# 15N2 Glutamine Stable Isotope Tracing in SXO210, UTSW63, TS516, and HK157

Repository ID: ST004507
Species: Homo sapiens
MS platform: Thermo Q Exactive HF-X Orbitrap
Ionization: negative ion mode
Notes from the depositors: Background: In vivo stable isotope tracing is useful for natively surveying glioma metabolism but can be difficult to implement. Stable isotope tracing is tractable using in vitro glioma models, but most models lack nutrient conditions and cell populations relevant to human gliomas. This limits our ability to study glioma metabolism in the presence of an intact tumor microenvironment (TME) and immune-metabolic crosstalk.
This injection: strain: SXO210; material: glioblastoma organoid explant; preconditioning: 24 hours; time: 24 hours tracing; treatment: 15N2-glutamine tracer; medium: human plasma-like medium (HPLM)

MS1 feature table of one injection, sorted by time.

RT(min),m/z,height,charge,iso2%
8.62,169.098,1.1e5,-,-
8.62,84.009,6.8e4,-,-
8.64,168.027,1.1e5,-,-
8.64,157.006,9.9e4,-,-
8.64,204.913,8.9e4,-,-
8.64,339.928,7.1e4,-,-
8.66,109.041,1.1e5,-,-
8.66,155.037,1.0e5,-,-
8.66,292.946,8.5e4,-,-
8.66,344.958,7.9e4,-,-
8.66,92.975,7.5e4,-,-
8.68,74.025,3.7e5,-,-
8.68,225.030,1.1e5,-,-
8.68,258.975,6.3e4,-,-
8.68,94.998,5.6e4,-,-
8.70,291.083,2.3e5,-,-
8.70,231.018,2.2e5,-,-
8.70,72.507,4.8e4,-,-
8.72,351.012,5.6e5,-,-
8.72,199.170,1.7e5,-,-
8.72,124.004,1.1e5,-,-
8.72,333.023,7.6e4,-,-
8.72,77.867,6.8e4,-,-
8.74,366.986,2.1e5,-,-
8.74,344.006,1.2e5,-,-
8.74,433.015,1.1e5,-,-
8.76,77.040,6.1e5,-,-
8.76,165.031,5.9e5,-,-
8.76,165.035,4.8e5,-,-
8.76,174.992,2.9e5,-,-
8.76,166.026,2.3e5,-,-
8.76,164.148,1.6e5,-,-
8.76,164.462,1.4e5,-,-
8.76,300.490,1.2e5,-,-
8.76,134.047,8.5e4,-,-
8.76,241.217,7.0e4,-,-
8.76,93.036,6.6e4,-,-
8.78,78.043,9.3e4,-,-
8.78,122.605,8.2e4,-,-
8.79,187.001,4.8e5,-,-
8.79,188.056,3.4e5,-,-
8.79,284.978,2.7e5,-,-
8.79,162.563,2.6e5,-,-
8.79,247.022,1.8e5,-,-
8.79,114.980,1.6e5,-,-
8.79,127.001,1.1e5,-,-
8.79,108.022,1.1e5,-,-
8.79,141.019,9.3e4,-,-
8.81,145.050,3.4e5,-,-
8.81,313.053,2.7e5,-,-
8.81,269.004,2.4e5,-,-
8.81,165.897,1.5e5,-,-
8.81,164.462,1.2e5,-,-
8.81,99.020,9.2e4,-,-
8.81,197.958,8.7e4,-,-
8.81,119.483,8.1e4,-,-
8.81,77.878,6.4e4,-,-
8.81,100.356,5.7e4,-,-
8.83,96.009,1.8e5,-,-
8.83,165.578,1.5e5,-,-
8.83,138.019,1.4e5,-,-
8.83,119.011,1.3e5,-,-
8.83,218.986,8.9e4,-,-
8.85,165.032,3.6e5,-,-
8.85,240.969,1.3e5,-,-
8.85,158.989,1.3e5,-,-
8.85,354.031,1.3e5,-,-
8.85,236.918,1.1e5,-,-
8.85,406.902,9.9e4,-,-
8.85,77.821,7.6e4,-,-
8.85,84.009,7.5e4,-,-
8.87,220.887,8.5e4,-,-
8.87,165.580,7.0e4,-,-
8.89,132.982,2.5e5,-,-
8.89,144.975,2.3e5,-,-
8.89,202.975,1.5e5,-,-
8.89,76.032,8.7e4,-,-
8.89,165.311,8.4e4,-,-
8.89,164.728,7.3e4,-,-
8.89,132.868,7.3e4,-,-
8.91,140.012,4.3e5,-,-
8.91,275.125,3.6e5,-,-
8.91,225.253,3.0e5,-,-
8.91,166.063,2.5e5,-,-
8.91,283.030,1.9e5,-,-
8.91,271.105,1.0e5,-,-
8.93,121.027,4.7e5,-,-
8.93,165.030,3.8e5,-,-
8.93,162.561,2.8e5,-,-
8.93,361.007,1.5e5,-,-
8.93,217.030,1.3e5,-,-
8.93,242.966,7.4e4,-,-
8.93,122.606,7.2e4,-,-
8.93,241.217,6.7e4,-,-
8.93,327.181,6.6e4,-,-
8.95,215.033,3.4e5,-,-
8.95,119.059,1.4e5,-,-
8.95,120.022,6.9e4,-,-
8.97,165.036,4.8e5,-,-
8.97,114.056,1.1e5,-,-
